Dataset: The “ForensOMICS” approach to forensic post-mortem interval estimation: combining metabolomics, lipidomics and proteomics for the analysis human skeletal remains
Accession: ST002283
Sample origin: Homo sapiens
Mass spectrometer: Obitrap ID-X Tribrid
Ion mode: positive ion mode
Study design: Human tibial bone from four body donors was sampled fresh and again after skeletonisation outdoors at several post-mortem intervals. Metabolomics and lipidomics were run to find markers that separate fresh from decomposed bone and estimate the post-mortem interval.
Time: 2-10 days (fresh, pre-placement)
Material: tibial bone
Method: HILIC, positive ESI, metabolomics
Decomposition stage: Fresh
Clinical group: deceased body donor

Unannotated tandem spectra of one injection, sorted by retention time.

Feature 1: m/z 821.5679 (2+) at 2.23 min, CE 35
dominant, > 50 %: 147.3378, 147.3466, 147.3561, 173.4608, 177.1112, 489.6692 | intermediate, 15–50 %: 147.3660, 221.1374, 357.3357, 551.0615

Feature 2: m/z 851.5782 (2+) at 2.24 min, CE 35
dominant, > 50 %: 173.4579 | intermediate, 15–50 %: 578.5184 | minor, ≤ 15 %: 315.9727, 330.0848, 577.5168, 715.2208, 851.5811, 880.2529, 922.6078, 1136.1073

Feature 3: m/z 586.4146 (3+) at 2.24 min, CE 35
dominant, > 50 %: 173.4588 | minor, ≤ 15 %: 167.5984, 212.9962, 254.6352, 279.3604, 386.7377, 387.2864, 445.4052, 463.6047, 706.3763

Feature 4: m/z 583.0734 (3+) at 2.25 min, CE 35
dominant, > 50 %: 173.4579, 177.1113, 221.1374 | intermediate, 15–50 %: 199.1247, 265.1632, 309.1902, 313.3094, 357.3333, 493.7165, 1075.9080

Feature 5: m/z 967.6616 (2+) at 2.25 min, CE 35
dominant, > 50 %: 173.4597, 177.1113, 967.6590 | intermediate, 15–50 %: 221.1374, 265.1646, 385.3674, 959.1453, 959.6478, 960.1519, 1565.0812

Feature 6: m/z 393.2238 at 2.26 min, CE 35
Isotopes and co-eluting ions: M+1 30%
dominant, > 50 %: 393.2254 | minor, ≤ 15 %: 69.7524, 122.3112, 173.4554, 173.4645, 174.5453, 183.4142, 214.3728, 252.3838, 375.2146

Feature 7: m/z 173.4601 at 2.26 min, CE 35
dominant, > 50 %: 55.0539, 67.0539, 83.3536, 147.3355, 147.3552, 147.3647, 147.3743, 147.3829, 168.7757, 173.4563

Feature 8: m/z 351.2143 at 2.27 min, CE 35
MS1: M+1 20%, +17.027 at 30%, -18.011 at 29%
dominant, > 50 %: 351.2136 | minor, ≤ 15 %: 67.0539, 71.0417, 76.0025, 95.0160, 113.8870, 120.0803, 219.1017

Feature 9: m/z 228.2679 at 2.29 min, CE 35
dominant, > 50 %: 228.2678 | minor, ≤ 15 %: 53.9028, 55.0539, 57.0695, 60.0804, 67.0538, 95.0852, 101.0270, 128.8558, 184.0696

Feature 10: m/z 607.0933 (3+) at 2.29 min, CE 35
dominant, > 50 %: 177.1114, 221.1374 | intermediate, 15–50 %: 147.3515, 147.3600, 173.4631, 199.1243, 243.1503, 283.1740, 341.3419, 385.3666

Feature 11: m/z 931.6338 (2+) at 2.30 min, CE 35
dominant, > 50 %: 177.1114, 931.6317 | intermediate, 15–50 %: 173.4607, 199.1246, 221.1374, 313.3091, 357.3355, 923.6275, 924.1163, 1449.9906

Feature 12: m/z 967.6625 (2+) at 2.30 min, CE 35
dominant, > 50 %: 969.1628, 969.6646 | intermediate, 15–50 %: 173.4596, 177.1112 | minor, ≤ 15 %: 221.1367, 617.1960, 868.0676, 970.1636, 1525.9658, 1570.9316

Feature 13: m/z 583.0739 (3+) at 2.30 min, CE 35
dominant, > 50 %: 173.4645, 177.1113, 221.1377 | intermediate, 15–50 %: 173.4554, 199.1244, 243.1501, 265.1648, 297.8279, 313.3092, 357.3760

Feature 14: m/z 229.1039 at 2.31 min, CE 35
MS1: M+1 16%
dominant, > 50 %: 229.1036 | minor, ≤ 15 %: 55.0538, 60.0805, 69.0183, 70.0647, 142.1582, 157.0826

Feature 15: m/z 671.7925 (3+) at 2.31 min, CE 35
dominant, > 50 %: 173.4612, 177.1113 | intermediate, 15–50 %: 199.1245, 221.1372 | minor, ≤ 15 %: 265.1640, 373.8519, 932.1314, 1343.3947, 1474.4270, 1826.8167

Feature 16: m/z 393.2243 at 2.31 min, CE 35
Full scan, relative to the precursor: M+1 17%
dominant, > 50 %: 393.2237 | minor, ≤ 15 %: 69.0443, 139.0465, 151.0867, 178.1508, 183.1419, 244.0023, 318.0486, 375.2132, 384.4566

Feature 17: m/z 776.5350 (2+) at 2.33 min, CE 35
dominant, > 50 %: 776.5327 | intermediate, 15–50 %: 133.0853, 147.3459, 147.3553, 147.3650, 173.4596, 177.1114, 285.0083, 439.2025, 663.4516

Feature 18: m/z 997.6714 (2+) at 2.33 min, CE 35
dominant, > 50 %: 997.6811 | intermediate, 15–50 %: 173.4609, 177.1113 | minor, ≤ 15 %: 160.7066, 211.7067, 221.1372, 313.3087, 431.7556, 664.0927, 679.3401

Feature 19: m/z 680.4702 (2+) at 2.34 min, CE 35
dominant, > 50 %: 133.0852, 177.1113 | intermediate, 15–50 %: 199.1244, 221.1374, 664.4549 | minor, ≤ 15 %: 243.1503, 309.1895, 341.3404, 353.2163, 496.2681

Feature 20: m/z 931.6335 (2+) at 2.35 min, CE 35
dominant, > 50 %: 931.6300 | intermediate, 15–50 %: 177.1115, 221.1375, 923.1183 | minor, ≤ 15 %: 173.4592, 309.1893, 313.3094, 357.3344, 1312.8031, 1537.0344

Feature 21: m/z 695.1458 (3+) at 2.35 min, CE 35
dominant, > 50 %: 177.1113, 221.1373, 679.4091 | intermediate, 15–50 %: 173.4568, 173.4643, 199.1253, 243.6521, 684.7985, 690.8039, 1400.8640

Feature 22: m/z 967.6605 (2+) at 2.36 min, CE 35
dominant, > 50 %: 173.4630, 177.1113, 967.6624 | intermediate, 15–50 %: 626.8765, 628.8798, 653.8024, 949.6677, 1558.7419, 1582.1688, 1760.3934

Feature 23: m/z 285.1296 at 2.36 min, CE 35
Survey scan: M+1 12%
dominant, > 50 %: 285.1299 | minor, ≤ 15 %: 59.0600, 70.0647, 86.0964, 102.0131, 116.0698, 197.7645

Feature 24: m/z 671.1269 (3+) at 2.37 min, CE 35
dominant, > 50 %: 173.4629, 177.1114, 221.1374 | intermediate, 15–50 %: 199.1246, 229.6508, 243.1502, 251.6637, 265.1636, 319.7627, 866.0911

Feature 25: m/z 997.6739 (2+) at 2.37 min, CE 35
dominant, > 50 %: 173.4629 | intermediate, 15–50 %: 173.4534, 177.1115, 221.1375, 313.3083, 1938.2059 | minor, ≤ 15 %: 294.1219, 521.9570, 983.8157, 990.1461

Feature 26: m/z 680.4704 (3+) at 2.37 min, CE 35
dominant, > 50 %: 177.1114, 221.1373, 664.4551 | intermediate, 15–50 %: 199.1243, 341.3402, 496.2679, 608.3912, 672.9792, 673.4807, 681.9921

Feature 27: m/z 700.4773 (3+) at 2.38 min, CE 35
dominant, > 50 %: 173.4558, 177.1115, 221.1372 | intermediate, 15–50 %: 173.4652, 243.1504, 273.6780, 309.1899, 313.3090, 353.2149, 357.3363

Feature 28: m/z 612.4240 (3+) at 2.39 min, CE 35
dominant, > 50 %: 173.4632, 177.1113 | intermediate, 15–50 %: 173.4541, 199.1250, 221.1370, 241.2390, 353.2166, 384.0200, 428.9970, 595.4789

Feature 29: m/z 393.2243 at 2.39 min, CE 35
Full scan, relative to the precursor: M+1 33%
dominant, > 50 %: 393.2240 | intermediate, 15–50 %: 375.2135 | minor, ≤ 15 %: 81.0759, 89.0593, 108.8760, 116.1414, 204.0217, 247.2967, 255.1223, 300.9157

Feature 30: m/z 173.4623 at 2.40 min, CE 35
dominant, > 50 %: 70.0648, 128.0702 | intermediate, 15–50 %: 59.0144, 63.0025, 72.9588, 95.0851, 122.8983

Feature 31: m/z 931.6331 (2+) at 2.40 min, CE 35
dominant, > 50 %: 173.4546, 173.4641 | intermediate, 15–50 %: 931.6290 | minor, ≤ 15 %: 177.1116, 357.3371, 467.1522, 594.6760, 607.9648, 858.1151, 1040.6556

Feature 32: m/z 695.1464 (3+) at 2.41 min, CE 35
dominant, > 50 %: 173.4603, 177.1114, 221.1376 | intermediate, 15–50 %: 175.0957, 199.1246, 265.1638, 341.3400, 353.2147, 385.3672, 924.1404

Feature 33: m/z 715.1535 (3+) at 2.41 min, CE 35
dominant, > 50 %: 177.1114 | intermediate, 15–50 %: 173.4569, 221.1377, 341.7752, 353.2150, 357.3364, 572.7682, 709.4786, 976.1550, 1228.8744

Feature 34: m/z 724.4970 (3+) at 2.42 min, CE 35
dominant, > 50 %: 173.4545, 173.4640, 177.1113 | intermediate, 15–50 %: 199.1242, 221.1375, 265.1639, 385.3663, 766.9836, 1108.8588 | minor, ≤ 15 %: 1344.9192

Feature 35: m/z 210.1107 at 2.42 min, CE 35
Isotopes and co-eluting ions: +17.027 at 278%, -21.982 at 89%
dominant, > 50 %: 75.8985, 87.0434, 116.1415, 164.1060, 200.0019, 210.1102

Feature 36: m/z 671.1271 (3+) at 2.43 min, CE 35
dominant, > 50 %: 177.1113 | intermediate, 15–50 %: 173.4620, 199.1245, 221.1373, 265.1642, 309.1892, 313.3087, 437.9261, 564.4607, 1644.0525

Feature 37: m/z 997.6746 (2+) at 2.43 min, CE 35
dominant, > 50 %: 997.6844 | intermediate, 15–50 %: 177.1112, 1378.1090, 1919.6720 | minor, ≤ 15 %: 173.4643, 214.3193, 216.2146, 221.2612, 502.7943, 804.4826

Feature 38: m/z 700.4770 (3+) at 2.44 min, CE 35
dominant, > 50 %: 177.1115, 221.1374 | intermediate, 15–50 %: 173.4572, 175.0959, 199.1240, 265.1628, 313.3091, 341.7773, 700.4799, 1544.5830

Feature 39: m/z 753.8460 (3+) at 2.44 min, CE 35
dominant, > 50 %: 173.4560, 173.4642, 177.1113, 221.1373, 753.8448, 953.9752, 1252.4164, 1838.4979, 1919.7449, 1990.7463

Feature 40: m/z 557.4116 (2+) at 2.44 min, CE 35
dominant, > 50 %: 133.0852, 177.1109 | intermediate, 15–50 %: 147.3484, 147.3591, 147.3685, 147.3785, 173.4612, 199.1242, 221.1369, 799.9528

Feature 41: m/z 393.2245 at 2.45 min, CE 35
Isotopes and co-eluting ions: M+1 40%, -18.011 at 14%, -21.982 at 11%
dominant, > 50 %: 393.2250 | intermediate, 15–50 %: 375.2136 | minor, ≤ 15 %: 63.0769, 128.0179, 164.0363, 214.0212, 238.2430, 239.0137, 290.6816, 356.8274

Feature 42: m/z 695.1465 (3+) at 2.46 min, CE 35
dominant, > 50 %: 173.4629 | intermediate, 15–50 %: 173.4540, 177.1111, 221.1374 | minor, ≤ 15 %: 333.7780, 482.4320, 702.5606, 811.4906, 941.9246, 1919.4597

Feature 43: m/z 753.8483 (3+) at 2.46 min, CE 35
dominant, > 50 %: 177.1114 | intermediate, 15–50 %: 173.4616, 221.1366, 397.2438, 503.4528, 755.5236, 936.1769, 1030.4913, 1080.7880, 1207.0474

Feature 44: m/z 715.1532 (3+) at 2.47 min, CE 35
dominant, > 50 %: 173.4572, 177.1113 | intermediate, 15–50 %: 173.4664, 199.1243, 221.1374, 243.1503, 309.1895, 313.3103, 715.1477, 997.6714

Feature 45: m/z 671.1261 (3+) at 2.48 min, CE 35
dominant, > 50 %: 173.4575, 177.1115, 221.1376, 228.4896, 276.6774, 296.3708, 341.2861, 368.0757, 1130.8676, 1555.9437

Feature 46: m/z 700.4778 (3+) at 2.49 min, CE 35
dominant, > 50 %: 173.4559, 173.4655, 177.1115, 683.5262 | intermediate, 15–50 %: 221.1378, 283.1111, 313.3099, 1457.1554, 1754.5016, 1845.2644

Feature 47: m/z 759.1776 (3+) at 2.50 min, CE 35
dominant, > 50 %: 173.4610 | intermediate, 15–50 %: 1919.7126 | minor, ≤ 15 %: 177.1115, 236.1669, 483.6981, 507.5405, 740.3809, 1016.7814, 1475.2692, 1770.1580

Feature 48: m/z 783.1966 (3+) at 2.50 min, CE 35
dominant, > 50 %: 173.4586, 177.1112 | intermediate, 15–50 %: 212.4030, 228.9238, 412.7019, 487.9930, 734.0048, 783.1954, 940.5422, 1292.3075

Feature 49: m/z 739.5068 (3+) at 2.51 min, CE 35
dominant, > 50 %: 173.4587 | intermediate, 15–50 %: 177.1111 | minor, ≤ 15 %: 168.8829, 206.8844, 240.6824, 272.3989, 825.2960, 895.7943, 920.5247, 1381.6262

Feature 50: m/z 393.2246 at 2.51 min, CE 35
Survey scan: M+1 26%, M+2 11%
dominant, > 50 %: 393.2240 | minor, ≤ 15 %: 120.0801, 155.0832, 375.2141

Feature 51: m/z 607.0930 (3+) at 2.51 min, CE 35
dominant, > 50 %: 147.3619, 173.4624, 177.1114, 591.3557 | intermediate, 15–50 %: 147.3280, 147.3367, 147.3446, 147.3533, 147.3789, 605.4742

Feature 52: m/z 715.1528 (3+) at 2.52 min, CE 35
dominant, > 50 %: 173.4591 | minor, ≤ 15 %: 166.8235, 177.1111, 221.1374, 259.9102, 418.9315, 611.5629, 826.7960, 858.6651, 916.8773

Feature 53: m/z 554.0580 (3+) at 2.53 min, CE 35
dominant, > 50 %: 173.4604, 177.1113, 355.0695, 371.1011 | intermediate, 15–50 %: 223.0628, 299.0613, 471.2845, 484.0995, 496.9061, 1608.2969

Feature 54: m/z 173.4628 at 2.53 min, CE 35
dominant, > 50 %: 147.3405, 147.3491, 147.3590, 147.3676, 147.3761, 173.4629 | intermediate, 15–50 %: 72.0971, 83.3680, 96.4380, 147.6661

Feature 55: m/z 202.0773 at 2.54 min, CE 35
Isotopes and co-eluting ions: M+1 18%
dominant, > 50 %: 202.0769 | minor, ≤ 15 %: 81.8795, 102.0909, 181.0022

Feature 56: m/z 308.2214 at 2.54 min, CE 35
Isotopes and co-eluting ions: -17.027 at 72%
dominant, > 50 %: 290.2105, 308.2210 | intermediate, 15–50 %: 91.0536, 160.9397 | minor, ≤ 15 %: 95.0661

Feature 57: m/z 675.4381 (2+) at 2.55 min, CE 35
dominant, > 50 %: 173.4618, 227.1996 | minor, ≤ 15 %: 133.0852, 145.0935, 149.5923, 183.4033, 187.2835, 197.4400, 205.1893, 1089.6210

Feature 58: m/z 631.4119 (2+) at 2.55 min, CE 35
dominant, > 50 %: 227.1997 | intermediate, 15–50 %: 133.0853, 173.4593 | minor, ≤ 15 %: 177.1112, 242.9701, 305.7657, 364.9468, 669.8503, 1175.3307, 1237.2263

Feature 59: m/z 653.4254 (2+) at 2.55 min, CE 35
dominant, > 50 %: 227.1997 | intermediate, 15–50 %: 133.0852, 173.4610 | minor, ≤ 15 %: 136.9423, 287.1473, 370.9579, 462.6914, 881.5820, 980.6691, 1045.5928

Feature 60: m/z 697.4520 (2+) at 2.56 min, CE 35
dominant, > 50 %: 227.1996 | intermediate, 15–50 %: 133.0852 | minor, ≤ 15 %: 173.4557, 173.4644, 177.9170, 194.2576, 228.2031, 243.1217, 284.1059, 1252.8586

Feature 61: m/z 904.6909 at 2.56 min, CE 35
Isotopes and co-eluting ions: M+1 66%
dominant, > 50 %: 133.0852, 536.5006, 604.5328, 606.5555, 870.4006 | intermediate, 15–50 %: 116.8922, 127.0956, 138.1182, 164.9645, 246.0212

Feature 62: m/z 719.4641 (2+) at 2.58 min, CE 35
dominant, > 50 %: 227.1996 | intermediate, 15–50 %: 173.4550, 173.4651 | minor, ≤ 15 %: 133.0852, 177.1108, 228.2031, 419.2273, 1177.6707, 1194.7036, 1280.3098

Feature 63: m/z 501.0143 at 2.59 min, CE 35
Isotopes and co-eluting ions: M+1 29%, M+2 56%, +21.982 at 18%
dominant, > 50 %: 86.0959, 116.0525, 117.0904, 175.1324, 212.8330 | intermediate, 15–50 %: 78.8841, 167.2173, 315.8491

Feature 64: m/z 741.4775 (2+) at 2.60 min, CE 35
dominant, > 50 %: 227.1996 | intermediate, 15–50 %: 133.0852, 173.4565 | minor, ≤ 15 %: 137.0585, 173.4661, 177.1111, 552.5081, 1179.6732, 1221.7035, 1238.7305

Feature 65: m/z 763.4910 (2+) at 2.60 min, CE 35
dominant, > 50 %: 227.1997 | intermediate, 15–50 %: 133.0852 | minor, ≤ 15 %: 173.4550, 173.4642, 177.1114, 228.2028, 327.2004, 393.1422, 1265.7288, 1282.7441

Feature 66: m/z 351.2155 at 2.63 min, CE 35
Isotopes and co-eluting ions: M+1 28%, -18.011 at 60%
dominant, > 50 %: 67.0539, 71.0852, 79.0538, 81.0331, 81.0694, 105.0692, 107.0486, 219.1738, 220.1771, 315.1941

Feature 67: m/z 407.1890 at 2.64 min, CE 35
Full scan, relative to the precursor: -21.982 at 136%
dominant, > 50 %: 407.1904 | intermediate, 15–50 %: 64.9239, 76.9583, 203.2419, 268.8290, 276.3362, 332.2811

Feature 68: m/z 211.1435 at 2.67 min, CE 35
dominant, > 50 %: 55.9379, 70.0648, 98.0595, 98.9840, 194.1661 | intermediate, 15–50 %: 51.9989, 64.0023, 159.8390

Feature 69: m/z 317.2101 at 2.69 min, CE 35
dominant, > 50 %: 71.0025, 72.0804, 86.0959, 178.2029, 181.1328, 285.2840, 299.1780

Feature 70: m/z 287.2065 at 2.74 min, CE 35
dominant, > 50 %: 70.0649, 74.8732, 86.0596, 98.0596, 126.0544, 197.1277 | intermediate, 15–50 %: 138.8154

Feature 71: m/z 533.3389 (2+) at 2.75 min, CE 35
dominant, > 50 %: 133.0853 | intermediate, 15–50 %: 177.1113, 199.1241, 221.1374 | minor, ≤ 15 %: 102.0670, 265.1631, 278.1469, 283.1743, 309.1900, 740.4598

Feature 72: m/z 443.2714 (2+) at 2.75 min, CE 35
dominant, > 50 %: 133.0851, 173.4614 | intermediate, 15–50 %: 99.0435, 117.0906, 219.1217, 241.1348 | minor, ≤ 15 %: 177.1115, 426.2454, 426.3129, 531.7142

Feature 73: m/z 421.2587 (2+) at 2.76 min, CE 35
dominant, > 50 %: 89.0592, 133.0852 | intermediate, 15–50 %: 147.3447, 147.3533, 147.3649, 173.4628, 177.1111, 219.1218, 325.5108, 404.2319

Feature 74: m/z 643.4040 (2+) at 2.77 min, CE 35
dominant, > 50 %: 133.0852 | intermediate, 15–50 %: 173.4610, 177.1113, 221.1374 | minor, ≤ 15 %: 131.0694, 243.1506, 283.1741, 353.2161, 635.3926, 960.5909

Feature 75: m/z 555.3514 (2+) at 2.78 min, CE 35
dominant, > 50 %: 133.0852, 173.4614 | intermediate, 15–50 %: 177.1111, 247.8046, 276.1459, 372.6730, 399.3381, 405.5051, 553.7900, 969.9586

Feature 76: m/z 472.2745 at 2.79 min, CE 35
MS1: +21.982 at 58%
dominant, > 50 %: 86.0959 | intermediate, 15–50 %: 260.0098, 263.1519, 294.7595, 381.3160

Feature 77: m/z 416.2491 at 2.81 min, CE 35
dominant, > 50 %: 72.0803, 228.0973, 256.1287 | intermediate, 15–50 %: 86.8655, 103.0385, 163.2127, 233.2843

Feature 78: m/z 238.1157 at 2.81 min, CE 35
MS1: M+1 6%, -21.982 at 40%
dominant, > 50 %: 238.1153 | intermediate, 15–50 %: 220.1324 | minor, ≤ 15 %: 55.9801, 66.9328, 69.8988, 81.9815, 110.1399, 189.1233, 189.1624, 192.1377

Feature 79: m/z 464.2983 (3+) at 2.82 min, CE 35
dominant, > 50 %: 133.0852 | intermediate, 15–50 %: 177.1113, 199.1244, 221.1373, 447.4034 | minor, ≤ 15 %: 147.3628, 173.4606, 195.1217, 243.1502, 283.1742

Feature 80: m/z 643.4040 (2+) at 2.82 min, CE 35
dominant, > 50 %: 133.0851 | intermediate, 15–50 %: 173.4612, 177.1112, 199.1242, 221.1375 | minor, ≤ 15 %: 243.1511, 283.1735, 634.8905, 916.5635, 1048.6448

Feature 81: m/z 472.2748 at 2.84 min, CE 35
dominant, > 50 %: 86.0959 | intermediate, 15–50 %: 101.0286, 109.0276, 142.8773, 166.9005, 173.0916, 215.0093

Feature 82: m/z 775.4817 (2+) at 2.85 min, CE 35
dominant, > 50 %: 133.0852 | intermediate, 15–50 %: 177.1114, 221.1372 | minor, ≤ 15 %: 131.0695, 175.0959, 199.1243, 283.1737, 353.2164, 767.4693, 1269.7753

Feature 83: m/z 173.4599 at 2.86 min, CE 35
dominant, > 50 %: 114.0907, 173.4633 | intermediate, 15–50 %: 51.2870, 53.1688, 65.1418, 69.8153, 79.4254, 79.8361, 116.0699, 131.1172

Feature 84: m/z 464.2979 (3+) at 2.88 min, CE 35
dominant, > 50 %: 133.0852, 173.4624, 447.4033 | intermediate, 15–50 %: 155.0982, 177.1114, 221.1374, 356.5864, 660.8568, 1295.0039, 1326.1564

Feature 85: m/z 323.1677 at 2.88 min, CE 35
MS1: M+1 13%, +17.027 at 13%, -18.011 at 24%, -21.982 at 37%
dominant, > 50 %: 323.1677 | minor, ≤ 15 %: 67.0031, 70.0647, 98.0595, 126.0542, 172.1285, 257.3051, 304.2364, 305.1584

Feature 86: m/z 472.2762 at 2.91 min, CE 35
dominant, > 50 %: 72.0804, 284.1595 | intermediate, 15–50 %: 73.0521, 120.1001, 154.1734, 227.1384, 257.2445, 285.1628, 355.1939, 356.1989

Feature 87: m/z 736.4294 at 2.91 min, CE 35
dominant, > 50 %: 89.0591, 719.3998 | intermediate, 15–50 %: 99.0433, 116.8564, 137.1632, 343.7148, 351.2356, 407.7499, 432.9061, 444.5263

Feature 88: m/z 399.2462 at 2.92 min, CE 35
dominant, > 50 %: 296.2935 | minor, ≤ 15 %: 71.0851

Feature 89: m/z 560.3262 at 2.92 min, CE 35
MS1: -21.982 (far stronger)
dominant, > 50 %: 89.0593, 177.8579, 313.7337, 338.6896

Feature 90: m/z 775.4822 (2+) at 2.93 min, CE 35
dominant, > 50 %: 133.0852 | intermediate, 15–50 %: 177.1113, 221.1371, 767.4699 | minor, ≤ 15 %: 131.0697, 175.0953, 199.1239, 283.1747, 766.9703, 1312.8020

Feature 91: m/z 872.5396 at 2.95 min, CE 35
dominant, > 50 %: 166.1026, 221.8145, 306.9098, 334.4123, 341.0040, 368.7983, 478.5728, 544.9515, 702.8514, 781.7987

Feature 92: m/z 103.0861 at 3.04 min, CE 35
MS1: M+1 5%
dominant, > 50 %: 86.0596

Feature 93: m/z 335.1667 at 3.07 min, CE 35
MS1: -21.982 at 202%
dominant, > 50 %: 335.1669 | minor, ≤ 15 %: 81.9610, 84.0768, 85.9227, 106.8486, 121.1532, 149.9071, 202.2482, 215.8327, 275.1107

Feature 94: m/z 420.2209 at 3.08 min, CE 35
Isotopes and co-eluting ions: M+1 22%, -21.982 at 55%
dominant, > 50 %: 420.2206 | minor, ≤ 15 %: 71.0852, 89.0592, 219.8020, 236.1358, 350.1871, 368.8792, 375.1994, 402.2109, 415.2159

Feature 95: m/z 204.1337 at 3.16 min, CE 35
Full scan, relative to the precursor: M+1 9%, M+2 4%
dominant, > 50 %: 98.0598, 204.1375 | intermediate, 15–50 %: 59.9299, 60.9301, 81.8663, 84.0803, 116.9511, 117.8466, 185.8600

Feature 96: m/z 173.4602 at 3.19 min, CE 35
dominant, > 50 %: 58.9562, 101.1190, 123.0515

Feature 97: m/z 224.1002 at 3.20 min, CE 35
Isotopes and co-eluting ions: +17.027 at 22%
dominant, > 50 %: 224.0997 | intermediate, 15–50 %: 65.9058, 70.0647, 120.0633

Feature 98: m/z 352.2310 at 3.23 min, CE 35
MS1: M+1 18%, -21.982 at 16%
dominant, > 50 %: 292.1985, 352.2312 | intermediate, 15–50 %: 249.1930 | minor, ≤ 15 %: 76.9145, 128.1337, 128.8796, 145.1277

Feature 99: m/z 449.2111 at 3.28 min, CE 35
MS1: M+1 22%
dominant, > 50 %: 236.0996

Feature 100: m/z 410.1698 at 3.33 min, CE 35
dominant, > 50 %: 70.0648, 120.0802, 157.0963, 203.0804, 245.0913 | intermediate, 15–50 %: 147.8440, 148.8138, 175.0864, 185.2382, 322.2182

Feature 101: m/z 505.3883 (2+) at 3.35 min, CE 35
dominant, > 50 %: 133.0852, 173.4604, 177.1113 | intermediate, 15–50 %: 221.1367, 227.6478, 233.8444, 362.2211, 384.0501, 595.2568, 635.3831

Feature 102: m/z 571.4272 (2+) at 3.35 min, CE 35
dominant, > 50 %: 133.0852, 173.4548, 173.4645, 177.1116 | intermediate, 15–50 %: 134.0886, 221.1377, 243.1501, 366.5311, 428.7622, 563.4140

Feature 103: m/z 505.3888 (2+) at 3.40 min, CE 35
dominant, > 50 %: 133.0852, 173.4583 | intermediate, 15–50 %: 177.1111, 199.1250, 221.1374, 239.2088, 362.2205, 398.7141, 591.3570, 655.3574

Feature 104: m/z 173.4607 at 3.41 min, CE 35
dominant, > 50 %: 173.4598 | intermediate, 15–50 %: 89.1351

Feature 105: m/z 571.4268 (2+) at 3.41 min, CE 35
dominant, > 50 %: 133.0851, 173.4574, 177.1112 | intermediate, 15–50 %: 221.1369, 226.1917, 243.1492, 428.2596, 724.4384, 912.0181, 999.5772

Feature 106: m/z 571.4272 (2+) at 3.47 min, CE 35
dominant, > 50 %: 133.0852 | intermediate, 15–50 %: 173.4619, 176.8667, 177.1115, 220.7309, 260.2780, 296.1593, 371.6176, 949.7150, 967.0513

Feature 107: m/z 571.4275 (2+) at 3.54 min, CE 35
dominant, > 50 %: 133.0852, 173.4582, 177.1112 | intermediate, 15–50 %: 221.1373, 411.1673 | minor, ≤ 15 %: 199.1244, 296.1599, 489.5185, 670.3757, 1051.1736

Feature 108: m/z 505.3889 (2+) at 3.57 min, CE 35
dominant, > 50 %: 133.0852, 173.4588, 177.1113 | intermediate, 15–50 %: 199.1239, 341.3389, 362.2222, 362.7226, 445.6471, 485.8000, 941.8320

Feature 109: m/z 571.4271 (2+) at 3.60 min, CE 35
dominant, > 50 %: 133.0851, 173.4552, 173.4648, 177.1112 | intermediate, 15–50 %: 117.0904, 199.1240, 221.1366, 397.4065, 412.3171, 423.9850

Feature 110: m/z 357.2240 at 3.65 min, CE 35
dominant, > 50 %: 296.2937 | intermediate, 15–50 %: 156.8428, 215.7879, 231.0043

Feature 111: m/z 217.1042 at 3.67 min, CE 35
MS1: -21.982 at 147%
dominant, > 50 %: 217.1038 | intermediate, 15–50 %: 156.1376 | minor, ≤ 15 %: 55.0540, 68.9326, 81.0698, 85.8932, 188.0389

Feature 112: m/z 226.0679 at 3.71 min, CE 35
dominant, > 50 %: 226.0681 | intermediate, 15–50 %: 70.0648, 75.9765, 95.1074, 127.9482

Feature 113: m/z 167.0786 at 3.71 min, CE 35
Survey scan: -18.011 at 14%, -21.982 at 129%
dominant, > 50 %: 68.0491, 111.0915, 167.0788 | intermediate, 15–50 %: 75.9524, 163.1949

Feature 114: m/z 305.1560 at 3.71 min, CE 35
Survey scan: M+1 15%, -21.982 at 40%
dominant, > 50 %: 68.0556, 107.9822, 221.7441, 271.2770

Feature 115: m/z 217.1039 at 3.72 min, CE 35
dominant, > 50 %: 217.1041 | intermediate, 15–50 %: 55.0539, 69.0696, 83.0487, 85.0392, 89.0341, 93.0696, 139.1111, 155.0695, 156.1378

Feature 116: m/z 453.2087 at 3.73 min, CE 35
dominant, > 50 %: 453.2092 | minor, ≤ 15 %: 125.1166, 177.0364, 280.1255, 286.9526, 327.0911, 395.3641, 435.3335

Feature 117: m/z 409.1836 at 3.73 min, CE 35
dominant, > 50 %: 108.9801, 207.8246, 316.3534, 354.2370, 409.1776

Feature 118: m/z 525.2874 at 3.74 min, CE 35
dominant, > 50 %: 525.2867 | intermediate, 15–50 %: 184.0729 | minor, ≤ 15 %: 89.0593, 215.8846, 275.7696, 363.9893, 386.0089
